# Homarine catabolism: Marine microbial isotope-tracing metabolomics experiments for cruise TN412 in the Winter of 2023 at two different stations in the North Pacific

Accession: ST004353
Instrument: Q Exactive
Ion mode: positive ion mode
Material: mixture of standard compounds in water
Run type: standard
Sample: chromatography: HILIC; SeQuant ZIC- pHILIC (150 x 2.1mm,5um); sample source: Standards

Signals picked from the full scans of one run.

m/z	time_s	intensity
144.102	444	1.6e7
171.113	444	2.1e6
83.061	444	6.4e5
207.062	444	3.8e5
92.037	446	8.4e5
147.003	446	4.1e5
128.070	447	2.2e6
73.077	450	1.5e6
98.072	450	1.5e6
186.076	450	8.1e5
112.087	450	8.0e5
101.071	450	5.8e5
140.082	450	4.8e5
97.077	450	4.5e5
168.985	450	3.8e5
271.017	450	3.2e5
137.082	450	3.1e5
110.072	450	3.0e5
136.087	450	2.6e5
503.119	451	3.2e5
127.073	452	1.2e8
310.129	452	4.2e6
128.070	452	2.6e6
377.053	452	9.2e5
389.102	452	5.9e5
85.051	452	5.8e5
222.020	452	4.0e5
338.161	452	3.6e5
184.064	453	4.8e7
206.046	453	4.9e6
229.122	453	5.7e5
242.117	453	3.4e5
287.127	453	3.2e5
104.107	454	1.9e6
92.037	454	8.5e5
186.068	456	3.3e5
118.087	469	1.6e6
141.001	470	2.8e5
88.076	472	3.7e5
179.005	473	1.2e8
